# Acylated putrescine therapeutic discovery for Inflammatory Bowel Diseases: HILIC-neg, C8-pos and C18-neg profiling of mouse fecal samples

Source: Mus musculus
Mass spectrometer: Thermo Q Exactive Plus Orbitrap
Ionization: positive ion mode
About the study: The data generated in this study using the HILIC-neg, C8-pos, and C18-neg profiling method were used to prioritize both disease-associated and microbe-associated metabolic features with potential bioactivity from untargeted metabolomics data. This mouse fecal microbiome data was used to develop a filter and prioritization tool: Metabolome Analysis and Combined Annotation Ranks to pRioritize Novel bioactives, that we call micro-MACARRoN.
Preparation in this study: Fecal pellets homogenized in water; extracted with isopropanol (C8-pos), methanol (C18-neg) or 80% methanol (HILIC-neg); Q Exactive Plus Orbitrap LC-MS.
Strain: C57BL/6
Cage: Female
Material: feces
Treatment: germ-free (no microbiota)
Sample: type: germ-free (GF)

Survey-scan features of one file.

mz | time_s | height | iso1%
407.229 | 41 | 1.9e6 | -
438.239 | 42 | 1.6e7 | 29
468.249 | 42 | 2.5e6 | 26
270.192 | 42 | 1.5e6 | -
441.202 | 42 | 3.0e7 | 27
493.281 | 42 | 3.0e7 | 30
411.191 | 42 | 5.9e6 | 25
613.283 | 42 | 3.9e6 | 41
639.323 | 42 | 3.3e6 | 37
463.184 | 42 | 6.2e6 | 26
533.326 | 42 | 5.4e6 | 28
541.266 | 42 | 2.8e6 | 32
621.313 | 42 | 1.6e6 | 36
516.300 | 42 | 1.5e6 | 30
533.297 | 42 | 1.4e6 | 22
480.278 | 43 | 1.9e6 | 30
340.187 | 43 | 1.8e6 | 15
549.291 | 43 | 1.5e6 | 39
243.134 | 43 | 1.4e6 | -
450.234 | 44 | 4.8e6 | 21
433.173 | 46 | 1.6e6 | 23
527.158 | 46 | 9.8e6 | 21
365.105 | 46 | 3.6e6 | 15
277.089 | 46 | 2.0e6 | 10
439.142 | 46 | 6.5e6 | 17
245.100 | 46 | 1.4e6 | -
493.281 | 134 | 2.5e6 | 31
438.238 | 153 | 1.0e7 | 27
460.220 | 153 | 4.0e6 | 29
449.153 | 156 | 1.4e6 | -
236.071 | 172 | 1.3e7 | 11
403.163 | 180 | 1.5e6 | 24
433.173 | 181 | 1.3e7 | 25
411.191 | 182 | 7.4e6 | 25
873.368 | 182 | 1.7e6 | 56
463.184 | 182 | 3.9e7 | 26
903.378 | 182 | 3.0e6 | 55
499.255 | 182 | 2.5e6 | 27
441.202 | 182 | 2.9e7 | 26
541.266 | 187 | 4.3e6 | 31
505.279 | 187 | 1.4e6 | 24
568.242 | 191 | 3.9e6 | 34
450.233 | 197 | 1.9e7 | 22
455.189 | 197 | 1.8e6 | 22
563.321 | 199 | 2.1e6 | 27
541.266 | 205 | 5.3e6 | 32
563.248 | 205 | 3.3e6 | 33
489.307 | 206 | 5.4e6 | 30
511.289 | 206 | 3.3e6 | 30
613.282 | 206 | 1.1e7 | 30
603.302 | 206 | 1.4e6 | 35
398.275 | 207 | 5.3e6 | 18
511.255 | 208 | 2.9e6 | 28
585.292 | 209 | 3.5e6 | 33
607.274 | 209 | 2.0e6 | 34
412.236 | 209 | 1.9e6 | 20
533.326 | 209 | 2.0e7 | 31
480.278 | 209 | 7.0e6 | 28
516.299 | 209 | 4.9e6 | 33
498.288 | 209 | 4.0e6 | 29
538.281 | 209 | 2.6e6 | 33
555.281 | 210 | 1.6e6 | 34
400.269 | 210 | 3.4e6 | 22
545.333 | 210 | 2.1e6 | 30
486.327 | 211 | 1.7e6 | 28
666.333 | 212 | 7.0e6 | 32
530.354 | 212 | 1.4e6 | 29
402.285 | 213 | 3.2e6 | 22
456.317 | 216 | 1.5e7 | 24
266.173 | 217 | 7.2e6 | 14
244.227 | 217 | 1.5e6 | 18
226.180 | 217 | 1.3e7 | 14
244.191 | 217 | 3.4e6 | 15
372.244 | 217 | 2.4e6 | 27
500.343 | 218 | 2.0e6 | 29
228.196 | 218 | 2.4e7 | 15
282.204 | 218 | 1.3e7 | 15
695.378 | 218 | 3.7e6 | 39
250.178 | 218 | 2.6e6 | 13
460.244 | 218 | 2.4e6 | 28
544.369 | 218 | 2.0e6 | 28
276.196 | 219 | 6.6e6 | 18
316.188 | 219 | 2.4e6 | 17
882.433 | 219 | 1.7e6 | 43
324.243 | 219 | 1.5e6 | 25
466.316 | 221 | 2.2e6 | 30
382.259 | 221 | 1.5e6 | -
377.280 | 222 | 1.9e6 | 23
361.285 | 223 | 8.9e6 | 23
428.301 | 223 | 3.5e6 | 26
395.290 | 223 | 3.4e6 | 25
401.277 | 224 | 2.0e6 | 25
514.359 | 224 | 2.2e7 | 27
379.295 | 224 | 1.8e7 | 24
597.328 | 224 | 1.8e6 | 40
558.283 | 224 | 1.9e6 | 57
558.385 | 225 | 2.2e6 | 31
383.327 | 225 | 4.8e6 | 23
602.411 | 225 | 1.6e6 | 34
488.275 | 225 | 5.5e6 | 28
